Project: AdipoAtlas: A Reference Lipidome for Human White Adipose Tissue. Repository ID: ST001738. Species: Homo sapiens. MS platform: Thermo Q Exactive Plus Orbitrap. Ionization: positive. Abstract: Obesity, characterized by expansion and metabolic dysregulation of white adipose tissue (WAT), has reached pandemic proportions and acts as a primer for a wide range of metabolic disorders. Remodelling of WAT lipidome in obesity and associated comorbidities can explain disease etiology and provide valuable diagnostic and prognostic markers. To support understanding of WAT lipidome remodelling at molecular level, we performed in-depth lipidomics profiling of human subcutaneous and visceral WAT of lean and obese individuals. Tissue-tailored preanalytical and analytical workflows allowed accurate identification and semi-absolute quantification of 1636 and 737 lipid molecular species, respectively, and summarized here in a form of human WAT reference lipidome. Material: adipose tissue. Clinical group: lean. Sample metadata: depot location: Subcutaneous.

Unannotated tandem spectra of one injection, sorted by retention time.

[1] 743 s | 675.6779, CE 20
mass/charge,Height
57.0346,11.8
59.0501,100.0
60.0536,8.1
71.0733,10.9
71.0782,75.2
71.0812,15.8
87.0452,7.8
89.0607,5.4
101.0967,7.9
108.0868,7.8
115.0759,26.3
115.0876,18.6
117.0914,81.2
118.0952,11.4
137.1074,5.8
175.1331,46.9
176.1374,10.4
233.1749,22.9
292.2185,5.3
379.3322,28.5
397.3436,10.3
411.3637,5.7

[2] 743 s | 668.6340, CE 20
mass/charge,Height
57.0345,14.0
59.0501,100.0
87.0448,21.1
93.0333,12.4
101.8776,11.9
115.0760,20.9
117.0911,57.7
133.0858,13.5
147.0601,11.8
175.1333,28.2
176.1811,12.3
199.1335,38.8
215.1289,31.7
233.1748,20.0
283.2620,16.0
291.2176,12.9
304.0042,13.5
305.3470,11.9
311.2939,14.0
369.2993,20.1
393.9973,13.1
551.9777,15.3

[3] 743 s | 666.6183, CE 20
mass/charge,Height
57.0344,9.1
59.0501,100.0
60.0535,9.8
73.0292,5.5
87.0449,4.9
89.0604,5.6
101.0967,11.5
115.0757,16.8
117.0914,71.4
118.0948,6.3
175.1327,30.4
176.1374,5.3
233.1750,17.3
311.2958,8.2
497.2710,11.7
498.2748,13.3
552.3351,6.3
553.3370,20.3
554.3386,31.4
572.5398,5.4
609.3982,10.1
610.4003,35.5

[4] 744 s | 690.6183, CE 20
mass/charge,Height
57.0347,13.6
59.0501,100.0
73.0292,13.5
87.0447,12.3
89.0606,8.6
108.0861,14.4
115.0757,23.4
117.0914,63.1
129.1026,42.6
130.1058,9.6
133.0861,9.9
171.1381,18.2
175.1329,49.1
233.1752,30.0
349.2602,9.1
393.3475,43.3
394.3518,59.9
411.3571,22.2
412.3584,34.7
433.3267,8.6
434.3317,11.7
462.3667,8.3

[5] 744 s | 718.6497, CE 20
mass/charge,Height
57.0344,19.3
59.0501,100.0
87.0447,13.7
99.0810,10.8
101.0604,5.6
101.0967,11.0
108.0861,6.1
115.0757,19.3
117.0914,52.9
137.1070,4.5
157.1222,9.2
159.1385,4.1
166.1271,4.6
175.1330,31.8
184.0732,8.2
195.1484,4.3
204.1550,5.1
233.1751,19.9
291.2173,9.1
349.2597,4.1
577.5221,5.5

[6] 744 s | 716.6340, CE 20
mass/charge,Height
57.0344,10.1
59.0501,72.7
87.0448,8.0
89.0603,15.2
101.0603,100.0
115.0756,9.5
117.0914,38.1
133.0867,26.6
159.1024,8.3
175.1329,34.6
177.1126,14.9
179.1444,10.5
233.1756,17.9
433.3288,11.0
434.3333,16.6
487.3764,9.6
488.3776,14.4
494.4286,14.8
515.4066,9.3
516.4059,26.3
544.4378,28.0
575.5009,9.5

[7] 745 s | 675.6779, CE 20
mass/charge,Height
57.0344,17.7
59.0501,95.4
60.0534,6.0
73.0292,4.7
87.0446,6.9
99.0809,7.1
101.0968,9.4
108.0861,8.9
115.0756,23.4
115.0867,15.9
117.0914,100.0
118.0951,7.0
135.1019,4.7
145.0840,4.8
157.1225,7.7
175.1327,39.9
176.1358,5.5
233.1750,22.4
291.2167,6.0
379.3318,22.0
397.3423,6.5
453.4131,5.5

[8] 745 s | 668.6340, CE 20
mass/charge,Height
57.0344,9.3
57.9572,6.2
59.0500,54.8
71.0777,100.0
73.0296,6.7
86.1093,5.9
87.0448,10.9
94.0708,5.7
99.0816,6.7
101.0968,9.5
115.0758,6.7
117.0914,24.3
142.0785,5.9
175.1334,19.0
199.1333,23.9
215.1288,16.2
233.1742,12.8
369.2984,8.4
383.3190,5.9
409.3318,6.9
492.1485,6.0
599.4944,6.4

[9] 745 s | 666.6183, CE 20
mass/charge,Height
57.0344,10.4
59.0501,100.0
60.0533,7.1
73.0291,7.7
87.0445,8.1
89.0602,7.3
99.0810,8.0
101.0965,6.7
115.0760,12.4
117.0915,76.6
118.0948,9.3
133.0859,7.8
175.1329,30.3
233.1747,19.2
311.2940,5.3
496.2733,5.7
497.2721,9.5
498.2776,9.2
553.3345,22.8
554.3371,32.7
609.3989,9.1
610.4009,33.5

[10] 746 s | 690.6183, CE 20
mass/charge,Height
57.0344,22.7
59.0501,100.0
87.0449,15.0
99.0808,7.0
101.0962,12.1
108.0857,9.7
115.0761,26.6
117.0913,58.4
129.1025,52.9
130.1062,7.2
133.0865,16.4
171.1376,21.1
175.1329,47.6
233.1755,24.5
291.2163,8.0
349.2582,7.1
393.3476,59.8
394.3519,62.8
411.3603,27.8
412.3593,30.9
434.3314,7.2
546.4586,7.7

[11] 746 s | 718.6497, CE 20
mass/charge,Height
57.0345,21.0
59.0501,100.0
87.0448,10.4
99.0811,10.7
101.0966,10.0
108.0862,10.6
115.0757,21.8
117.0914,48.7
137.1072,4.9
157.1216,5.8
166.1277,5.6
175.1329,27.7
184.0740,8.9
195.1484,5.7
233.1752,23.3
234.1777,4.4
291.2178,6.5
349.2590,4.9
577.5182,7.2

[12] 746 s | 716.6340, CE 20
mass/charge,Height
57.0346,11.1
59.0501,66.1
87.0447,15.0
89.0604,16.0
101.0602,100.0
115.0759,9.4
117.0914,39.2
131.0886,9.2
133.0861,14.2
175.1333,20.5
177.1129,10.2
179.1434,13.3
233.1751,21.3
433.3300,11.0
434.3348,14.3
460.3497,11.0
487.3746,9.8
488.3808,14.8
516.4124,24.7
522.4589,11.0
544.4430,27.1
572.4720,14.8

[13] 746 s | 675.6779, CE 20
mass/charge,Height
57.0345,18.0
59.0501,100.0
60.0534,5.3
85.0524,4.6
87.0449,7.6
89.0609,4.4
99.0810,6.1
101.0966,6.9
108.0863,10.7
115.0757,18.1
115.0870,21.3
117.0915,79.0
118.0951,9.4
123.8448,4.1
157.1222,6.7
175.1330,39.3
176.1367,7.2
233.1752,31.3
234.1781,5.3
379.3322,29.3
393.3489,5.3
555.2648,4.1

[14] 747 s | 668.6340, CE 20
mass/charge,Height
55.9996,12.1
57.0345,13.9
59.0502,100.0
87.0448,19.8
101.0969,18.7
115.0756,14.9
117.0913,70.0
175.1331,25.2
199.1333,40.5
215.1283,17.1
233.1754,24.9
311.2961,17.2
457.7270,10.9
552.9889,11.3
668.6321,15.3

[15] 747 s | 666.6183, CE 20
mass/charge,Height
57.0345,7.7
59.0501,100.0
71.0770,62.6
71.0809,8.7
87.0448,6.0
99.0810,4.7
101.0966,5.7
115.0758,16.1
117.0914,65.3
118.0949,6.8
175.1332,31.8
176.1365,4.7
233.1750,13.4
301.3505,4.2
311.2956,6.2
497.2699,10.4
498.2767,10.7
528.7437,4.7
553.3362,19.0
554.3358,33.3
609.3956,6.3
610.4005,34.8

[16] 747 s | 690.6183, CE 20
mass/charge,Height
57.0343,18.9
59.0501,100.0
73.0291,8.6
87.0447,17.3
89.0603,14.3
99.0810,16.2
101.0964,9.4
108.0868,13.2
115.0757,22.4
117.0912,70.8
129.1024,43.2
133.0862,10.2
137.1068,7.4
155.0815,8.9
171.1384,18.6
175.1327,32.0
233.1751,23.9
393.3481,56.4
394.3507,75.5
411.3585,18.4
412.3614,37.0
434.3322,8.6

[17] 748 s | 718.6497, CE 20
mass/charge,Height
57.0345,18.1
59.0501,100.0
87.0447,14.8
99.0808,7.9
101.0967,10.5
108.0861,10.3
115.0757,20.6
117.0915,54.8
157.1227,6.1
175.1329,35.5
184.0728,6.3
233.1750,23.8
291.2175,7.9
349.2596,4.0
407.3015,4.6
577.5180,6.3

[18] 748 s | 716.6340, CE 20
mass/charge,Height
57.0345,9.2
59.0501,73.9
73.0292,7.0
89.0603,11.6
101.0602,100.0
115.0756,11.2
117.0915,39.7
133.0861,14.2
175.1330,21.4
177.1116,8.9
179.1438,9.3
233.1747,17.0
433.3311,12.0
434.3310,14.2
459.3491,10.7
460.3502,15.4
487.3785,7.1
488.3779,7.6
516.4111,16.6
544.4419,25.0
550.4927,7.1
572.4784,11.8

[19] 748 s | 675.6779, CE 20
mass/charge,Height
57.0344,9.5
59.0501,100.0
60.0535,6.6
99.0810,9.3
101.0967,12.2
108.0864,6.0
115.0759,22.2
115.0871,17.2
117.0913,74.6
118.0951,10.0
124.0813,6.2
133.0860,7.8
175.1332,38.0
176.1361,8.8
233.1744,25.9
291.2162,7.6
306.8567,4.7
366.8642,4.6
379.3322,27.2
393.3472,5.9
397.3432,10.8
548.8135,5.2

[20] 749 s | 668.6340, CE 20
mass/charge,Height
57.0345,13.2
59.0501,100.0
69.8802,9.1
87.0445,11.9
101.0968,12.7
101.9340,8.1
108.0855,11.0
115.0756,20.2
117.0914,50.0
156.9988,9.7
175.1333,30.6
199.1331,37.6
215.1285,22.3
233.1756,20.6
283.2632,12.4
311.2932,13.1
391.0177,10.4
668.6288,12.4

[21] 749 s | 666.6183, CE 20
mass/charge,Height
57.0346,8.3
59.0501,100.0
87.0448,5.2
99.0810,5.2
115.0759,12.4
117.0915,58.4
124.0809,4.9
133.0869,5.6
175.1201,5.6
175.1329,28.3
233.1752,16.7
234.1769,4.8
291.2181,4.6
311.2941,5.7
352.3052,4.9
497.2738,12.9
498.2781,13.6
553.3370,18.3
554.3394,31.9
589.6785,4.8
609.3961,11.7
610.4024,28.1

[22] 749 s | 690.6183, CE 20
mass/charge,Height
57.0345,16.5
59.0501,100.0
73.0292,14.6
87.0448,15.9
89.0602,8.0
99.0811,9.9
101.0963,11.3
108.0865,7.6
115.0758,26.4
117.0914,61.9
129.1024,43.8
133.0860,10.0
171.1383,22.2
175.1334,40.5
177.1125,10.8
233.1750,19.3
393.3463,47.4
394.3508,59.8
411.3580,16.1
412.3609,21.1
434.3346,6.5
549.4917,6.8

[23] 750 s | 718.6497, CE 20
mass/charge,Height
57.0345,19.2
59.0501,100.0
60.0533,4.1
87.0448,13.0
99.0811,9.7
101.0968,10.6
108.0863,14.6
115.0759,19.2
117.0914,51.0
133.0863,4.8
137.1068,7.3
157.1223,6.6
159.1385,4.2
166.1280,4.2
175.1330,31.2
176.1365,4.4
184.0735,8.1
233.1747,26.0
291.2165,6.0
577.5203,5.9

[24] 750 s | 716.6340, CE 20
mass/charge,Height
59.0501,67.1
89.0604,17.2
101.0603,100.0
101.0971,8.0
115.0755,7.9
117.0916,38.0
133.0861,17.6
159.1015,10.4
175.1329,20.0
179.1438,11.4
233.1752,13.5
434.3326,9.9
459.3466,11.3
460.3482,11.2
487.3824,7.7
488.3812,19.1
515.4085,8.7
516.4119,8.6
544.4432,18.0
550.4930,9.1
572.4742,31.1
575.5030,7.5

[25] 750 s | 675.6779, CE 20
mass/charge,Height
57.0345,17.2
59.0501,100.0
60.0536,6.1
87.0449,5.0
99.0811,5.1
101.0968,10.2
109.0649,4.1
115.0758,16.5
115.0870,14.0
117.0915,72.7
118.0948,8.0
157.1218,7.1
166.1274,5.2
175.1328,35.7
176.1365,8.6
204.1534,4.9
233.1749,14.3
291.2162,5.4
359.4390,4.0
379.3329,28.8
393.3499,6.1
397.3439,7.3

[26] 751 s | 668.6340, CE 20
mass/charge,Height
51.0645,10.8
57.0345,21.9
59.0501,100.0
73.0292,12.2
87.0448,21.5
89.0600,11.0
98.0687,9.9
115.0758,18.5
117.0912,57.5
133.0863,14.5
175.1339,25.0
199.1328,46.4
215.1278,35.9
233.1751,20.2
311.2920,12.5
398.9306,10.3
407.9635,13.1
443.8112,11.7
473.3579,11.3
493.8510,12.9
644.7174,10.5
661.0412,12.5

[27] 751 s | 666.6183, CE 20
mass/charge,Height
57.0343,10.4
59.0501,100.0
60.0535,6.2
73.0292,4.8
87.0447,4.8
101.0966,5.7
115.0756,15.2
117.0914,62.6
118.0948,10.4
157.1227,4.8
175.1332,31.3
176.1362,6.5
233.1747,21.9
234.1781,4.8
287.3212,4.6
497.2723,10.0
498.2726,9.5
553.3385,20.7
554.3391,31.6
609.3967,9.4
610.4019,35.6

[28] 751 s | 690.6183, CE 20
mass/charge,Height
57.0345,25.6
59.0501,100.0
71.0739,22.7
71.0789,83.3
71.0811,21.8
73.0293,9.5
87.0448,24.8
89.0604,13.8
99.0813,13.7
108.0863,7.6
115.0757,25.3
117.0914,72.6
129.1024,53.1
133.0864,11.8
171.1381,14.7
175.1327,41.8
233.1745,31.7
291.2165,10.7
393.3484,57.2
394.3507,63.9
411.3578,32.4
412.3617,35.3

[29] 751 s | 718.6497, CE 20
mass/charge,Height
57.0344,17.3
59.0501,100.0
87.0448,9.3
99.0813,12.4
101.0966,8.8
108.0864,10.3
115.0759,18.9
117.0915,46.0
133.0861,6.4
137.1070,6.0
157.1227,8.8
175.1329,30.7
184.0734,7.2
233.1747,25.5
262.1970,4.2
291.2161,6.8
577.5166,7.5

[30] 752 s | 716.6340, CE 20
mass/charge,Height
57.0344,17.3
59.0501,84.9
89.0604,22.4
101.0603,100.0
101.0971,9.1
115.0759,11.6
117.0915,49.3
133.0863,19.7
159.1022,9.2
175.1331,30.4
177.1131,10.0
179.1447,9.9
233.1758,18.6
438.3660,9.2
459.3445,10.9
460.3472,22.1
462.3629,10.0
487.3721,10.4
488.3818,15.1
544.4436,10.8
550.4904,11.8
572.4747,25.0

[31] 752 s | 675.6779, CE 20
mass/charge,Height
57.0345,10.4
59.0501,100.0
87.0450,9.5
92.0862,4.4
99.0809,8.4
101.0966,9.4
108.0864,5.3
115.0759,19.3
115.0872,16.8
117.0915,67.9
118.0951,10.7
157.1229,5.5
175.1330,37.5
176.1364,8.1
203.7570,4.5
233.1749,27.8
336.8101,4.5
349.2581,4.4
379.3296,26.1
397.3409,8.5
426.4679,4.2

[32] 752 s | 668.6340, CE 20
mass/charge,Height
56.0387,9.4
59.0501,100.0
64.9323,8.5
87.0449,23.8
101.0970,13.2
108.0863,18.9
115.0756,17.6
117.0916,59.5
175.1329,34.9
199.1330,52.9
215.1277,19.9
233.1748,27.1
280.1581,10.5
283.2648,11.0
340.3240,10.2
440.3014,12.1

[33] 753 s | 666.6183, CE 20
mass/charge,Height
57.0346,12.8
59.0501,100.0
60.0534,7.2
87.0448,11.0
89.0601,5.8
99.0811,8.6
115.0759,13.4
117.0914,68.9
118.0949,5.7
175.1325,29.8
176.1372,6.6
177.1121,6.0
233.1750,25.0
234.1783,7.6
291.2184,7.9
311.2958,5.8
497.2712,7.4
498.2747,10.7
553.3338,23.4
554.3392,43.7
609.3995,12.7
610.4007,45.4

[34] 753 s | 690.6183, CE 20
mass/charge,Height
57.0347,11.0
59.0501,100.0
73.0293,10.9
87.0447,17.0
89.0603,8.9
101.0966,10.8
108.0863,12.3
115.0759,24.2
117.0915,48.1
118.0946,5.6
129.1024,44.7
133.0858,11.3
171.1383,21.2
175.1334,34.5
176.1356,6.4
233.1751,32.1
291.2153,6.2
393.3472,51.7
394.3510,51.3
411.3582,19.9
412.3612,30.9
434.3329,6.1

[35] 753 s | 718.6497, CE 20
mass/charge,Height
57.0345,20.4
59.0501,100.0
71.0736,7.9
71.0785,38.1
87.0449,9.0
99.0810,9.0
101.0603,4.4
101.0967,9.8
108.0862,10.3
115.0758,19.1
117.0914,53.5
137.1071,4.0
157.1227,7.4
166.1283,7.7
175.1331,26.6
184.0737,5.9
233.1750,28.1
291.2163,4.3
349.2585,4.5
407.3000,4.1
577.5193,6.4

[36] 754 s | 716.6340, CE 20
mass/charge,Height
57.0344,9.4
59.0501,77.1
87.0446,10.9
89.0606,17.2
101.0603,100.0
101.0967,14.0
115.0758,13.3
117.0915,52.6
133.0860,18.1
146.0946,9.3
175.1332,23.2
177.1129,9.5
233.1748,21.8
459.3440,8.6
460.3470,15.9
461.3641,9.4
488.3789,12.9
516.4101,14.5
544.4418,8.4
550.4921,10.3
572.4732,23.7
575.4987,10.1

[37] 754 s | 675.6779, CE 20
mass/charge,Height
57.0346,14.2
59.0501,100.0
87.0447,9.5
101.0962,6.5
108.0863,6.1
115.0756,22.7
115.0872,15.7
117.0914,76.8
118.0946,12.3
124.0822,5.0
151.0384,4.9
157.1224,7.7
175.1330,42.7
176.1364,5.9
224.1699,5.0
233.1748,18.9
349.2602,6.8
379.3322,21.7
393.3453,5.1
397.3445,11.5
441.7926,4.9
624.8647,5.4

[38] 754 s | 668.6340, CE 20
mass/charge,Height
51.0763,10.5
51.9699,10.0
57.0345,28.3
59.0501,100.0
87.0447,22.3
89.0605,16.2
96.9231,12.2
115.0759,18.3
117.0912,45.5
175.1330,31.7
199.1329,52.0
215.1278,22.4
233.1744,30.7
379.6622,12.2
416.6946,11.1
488.0342,10.3

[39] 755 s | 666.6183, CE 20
mass/charge,Height
57.0344,8.3
59.0501,100.0
73.0292,6.4
87.0446,5.6
99.0809,8.1
101.0966,5.5
115.0754,9.3
117.0914,57.4
118.0951,6.3
133.0857,5.7
175.1330,35.5
176.1360,6.6
233.1750,14.2
291.2159,6.5
311.2964,5.7
407.3002,7.1
497.2718,15.9
498.2773,8.0
553.3361,24.1
554.3387,35.8
609.3961,6.0
610.3980,32.4

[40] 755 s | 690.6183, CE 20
mass/charge,Height
57.0347,11.5
59.0501,100.0
87.0447,14.9
89.0605,7.1
99.0809,11.0
101.0969,10.0
115.0755,17.8
117.0913,63.0
129.1027,33.5
130.1060,12.1
133.0863,10.4
157.1223,13.1
171.1378,17.1
175.1333,36.0
177.1121,11.1
233.1761,34.2
291.2143,7.9
393.3486,49.9
394.3516,62.8
411.3582,22.2
412.3595,31.3
434.3307,6.8

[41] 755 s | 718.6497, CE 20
mass/charge,Height
57.0345,23.3
59.0501,100.0
87.0448,10.1
99.0810,7.5
101.0603,4.8
101.0966,9.6
108.0860,10.0
115.0757,21.3
117.0915,55.3
137.1064,5.1
157.1224,9.7
159.1375,4.9
166.1278,7.6
175.1334,31.6
184.0735,10.0
233.1751,29.0
291.2163,10.0
367.2723,4.4
407.2975,4.7
577.5212,8.9

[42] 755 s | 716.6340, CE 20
mass/charge,Height
57.0345,8.0
59.0501,70.5
71.0779,93.4
87.0446,7.6
89.0603,15.1
101.0603,100.0
101.0966,10.8
115.0760,19.8
117.0914,49.1
133.0864,16.0
159.1026,8.8
161.1180,5.9
175.1334,23.8
177.1129,10.8
233.1751,14.9
318.2609,6.3
373.9852,6.6
460.3495,11.7
488.3770,6.7
516.4093,7.0
544.4415,10.2
572.4741,14.9

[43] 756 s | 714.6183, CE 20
mass/charge,Height
57.0344,14.0
59.0501,100.0
70.0221,11.4
74.9121,13.1
101.0602,30.8
101.0965,20.3
115.0757,38.4
117.0914,61.0
175.1327,28.8
233.1749,20.2
291.2192,14.4

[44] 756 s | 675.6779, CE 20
mass/charge,Height
57.0343,13.7
59.0501,100.0
73.0290,4.3
87.0445,5.4
101.0965,8.8
108.0860,4.9
115.0761,16.1
115.0869,12.3
117.0914,67.9
118.0947,7.2
133.0861,5.5
157.1221,5.3
175.1329,30.7
233.1749,20.1
234.1787,4.4
379.3325,22.6
393.3487,7.0
397.3427,7.7

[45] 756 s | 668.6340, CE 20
mass/charge,Height
57.0345,16.2
59.0501,100.0
101.9825,12.2
108.0862,12.4
115.0757,23.9
117.0914,50.2
175.1330,32.0
199.1328,28.4
215.1279,24.1
233.1743,26.4
395.3147,13.5
668.6296,13.8

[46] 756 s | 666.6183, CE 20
mass/charge,Height
57.0345,8.1
59.0501,100.0
60.0535,5.7
73.0293,4.7
89.0605,5.0
99.0812,7.7
101.0966,6.3
108.0861,5.6
115.0759,19.7
117.0913,70.0
118.0951,9.0
133.0861,6.1
175.1330,31.7
176.1366,9.6
233.1753,17.0
234.1783,6.5
497.2747,11.6
498.2742,8.5
553.3375,18.7
554.3392,45.0
609.4014,10.6
610.4008,37.8

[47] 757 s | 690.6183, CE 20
mass/charge,Height
57.0345,25.2
59.0501,100.0
73.0293,13.3
87.0448,16.9
89.0605,13.5
101.0967,10.4
108.0861,14.1
115.0759,18.1
117.0915,70.0
129.1026,47.4
133.0861,13.1
168.1071,7.8
171.1383,14.3
175.1328,32.6
233.1751,22.5
291.2166,8.2
339.9513,7.8
376.3436,7.6
393.3484,62.0
394.3514,77.0
411.3577,21.8
412.3610,36.0

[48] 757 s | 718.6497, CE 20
mass/charge,Height
57.0345,18.7
59.0501,100.0
60.0535,4.5
87.0449,11.1
99.0811,9.2
101.0967,9.5
108.0864,8.3
115.0759,20.3
117.0915,52.1
118.0948,5.0
157.1229,7.7
175.1330,30.8
184.0740,8.8
227.2010,4.0
233.1747,32.3
262.1967,4.6
291.2167,5.2
349.2607,5.4
577.5157,6.9

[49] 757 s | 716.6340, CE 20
mass/charge,Height
57.0344,6.5
59.0501,78.6
60.0535,6.9
89.0603,14.8
101.0602,100.0
101.0968,9.7
115.0759,10.4
117.0915,44.0
120.9957,7.7
133.0861,13.4
146.0936,8.2
157.1224,6.4
159.1019,8.3
175.1322,24.6
177.1119,10.5
233.1747,14.2
459.3431,7.7
460.3493,13.9
572.4694,8.7
575.5070,8.4
701.7141,6.5
714.2993,7.3

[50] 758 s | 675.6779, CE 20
mass/charge,Height
57.0345,9.4
59.0501,100.0
87.0449,6.9
89.0605,4.4
99.0809,4.5
101.0966,6.5
108.0862,5.9
115.0758,19.7
115.0870,15.5
117.0915,70.0
118.0947,5.6
133.0860,6.4
157.1224,4.2
175.1332,36.6
176.1362,7.3
233.1759,17.4
234.1775,4.8
291.2160,7.4
343.9044,4.1
379.3322,27.0
393.3483,6.5
397.3447,11.3

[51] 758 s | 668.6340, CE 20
mass/charge,Height
57.0345,12.3
59.0501,100.0
87.0448,21.6
108.0861,9.0
115.0759,15.5
117.0917,51.6
175.1326,43.9
199.1332,33.7
215.1270,22.2
233.1752,31.0
283.2654,9.8
369.3019,11.9
452.0766,10.0
509.8532,10.4

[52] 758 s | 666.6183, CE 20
mass/charge,Height
57.0345,10.8
59.0501,100.0
73.0296,5.4
87.0447,5.2
89.0603,6.3
99.0812,5.0
101.0966,6.4
115.0759,14.1
117.0913,60.9
133.0864,10.1
175.1328,32.0
176.1367,5.4
233.1754,22.1
291.2174,5.4
496.2704,7.2
497.2717,13.8
498.2750,15.7
552.3316,5.4
553.3354,15.0
554.3397,38.1
609.3953,7.7
610.4045,42.5

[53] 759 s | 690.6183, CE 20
mass/charge,Height
57.0346,13.1
59.0501,100.0
87.0448,13.7
99.0812,10.0
101.0966,12.1
108.0863,11.0
115.0758,22.3
117.0916,57.5
129.1025,39.8
130.1064,7.3
133.0864,10.9
146.0934,10.5
171.1379,20.2
175.1329,36.8
233.1764,19.3
291.2183,10.5
393.3463,40.6
394.3511,67.8
411.3568,26.9
412.3597,30.9
434.3352,8.3
574.4900,6.8

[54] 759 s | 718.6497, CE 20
mass/charge,Height
57.0344,18.3
59.0501,100.0
87.0449,11.5
99.0809,11.2
101.0965,9.1
108.0862,11.0
115.0757,17.6
117.0913,50.0
133.0858,4.3
157.1224,9.2
175.1329,31.6
184.0734,8.8
195.1482,4.8
233.1747,22.9
291.2165,8.1
407.3007,4.2
577.5210,8.9

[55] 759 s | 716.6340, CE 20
mass/charge,Height
57.0344,7.1
59.0501,57.0
87.0449,6.7
89.0605,13.9
101.0603,100.0
108.0857,6.0
115.0759,11.7
117.0913,39.0
120.9958,11.6
133.0654,7.0
133.0861,13.1
159.1014,6.9
175.1325,24.4
177.1132,5.9
233.1753,13.6
416.3274,7.1
433.3298,6.3
459.3446,9.5
460.3473,12.2
572.4757,11.4
575.5107,6.1
600.5079,11.4

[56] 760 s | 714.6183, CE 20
mass/charge,Height
59.0501,100.0
87.0443,12.9
89.0606,17.7
99.0816,13.6
101.0605,29.5
108.0861,12.3
115.0752,22.8
117.0912,81.3
133.0856,21.9
153.8425,12.9
164.8580,13.5
175.1334,39.5
233.1741,30.2
270.6998,12.8
371.8430,13.4
445.1666,13.6
552.2961,14.3

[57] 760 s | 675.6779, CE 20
mass/charge,Height
57.0345,12.8
59.0501,100.0
71.0759,46.7
71.0804,27.6
71.0831,7.6
87.0449,7.2
99.0810,7.4
101.0965,10.9
108.0864,7.5
115.0757,22.6
115.0871,17.6
117.0913,74.8
118.0947,11.9
137.1067,7.5
166.1271,5.6
175.1331,35.9
176.1362,8.1
233.1748,18.0
291.2155,6.1
379.3321,25.2
393.3443,5.7
397.3403,6.7

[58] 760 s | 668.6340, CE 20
mass/charge,Height
57.0344,18.5
59.0500,100.0
87.0445,13.1
89.0603,20.3
109.1016,12.3
115.0756,20.2
117.0914,50.0
175.1326,29.2
185.1177,11.7
199.1328,62.7
215.1287,26.3
233.1752,33.8
276.1540,14.4
535.8961,13.4
597.8968,13.1
668.6260,20.6

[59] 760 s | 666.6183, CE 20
mass/charge,Height
57.0344,7.7
59.0500,100.0
87.0447,8.2
89.0603,5.8
99.0810,5.2
101.0968,6.0
115.0758,11.3
117.0914,63.9
118.0947,5.7
133.0860,5.7
175.1331,32.7
201.7605,4.5
233.1749,17.0
288.9203,4.9
497.2768,9.6
498.2751,13.0
552.3334,4.5
553.3341,20.8
554.3386,29.9
609.4024,7.7
610.4019,36.0
631.7750,4.7

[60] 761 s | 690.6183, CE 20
mass/charge,Height
57.0344,16.6
59.0500,100.0
87.0446,17.9
89.0600,6.5
99.0807,8.2
108.0864,10.9
115.0758,15.7
117.0915,49.1
129.1024,46.0
130.1058,7.5
133.0862,11.9
157.1216,8.8
171.1380,17.3
175.1334,32.7
177.1124,11.1
233.1757,29.6
291.2174,7.9
393.3460,38.9
394.3515,56.8
411.3562,28.3
412.3589,30.1
418.8806,7.8

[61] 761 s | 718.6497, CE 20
mass/charge,Height
57.0345,18.8
59.0501,100.0
87.0450,11.9
99.0814,8.5
101.0970,10.7
108.0864,10.1
115.0757,25.0
117.0914,50.3
157.1227,7.2
166.1284,5.2
175.1330,31.1
184.0739,7.6
233.1747,25.9
291.2171,7.3
349.2579,4.5
407.2992,4.3
577.5151,7.5

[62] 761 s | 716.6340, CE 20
mass/charge,Height
57.0345,13.0
59.0501,78.6
89.0604,12.2
101.0603,100.0
115.0758,12.3
117.0915,51.5
120.9957,24.1
133.0652,16.1
133.0864,16.7
153.1015,9.8
159.1013,11.1
175.1329,23.9
179.1439,12.2
233.1748,20.8
416.3234,16.6
434.3331,17.7
438.3668,9.9
459.3439,21.2
460.3474,39.4
572.4711,9.9
578.5206,13.9
600.5027,32.9

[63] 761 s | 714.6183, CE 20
mass/charge,Height
57.0345,20.1
59.0502,100.0
73.0293,19.6
87.0448,21.0
101.0604,33.0
101.9289,15.3
115.0758,22.8
117.0915,55.8
175.1332,32.3
283.2649,19.5
466.8889,16.9
491.8358,17.3
551.5040,18.5
592.6900,15.8
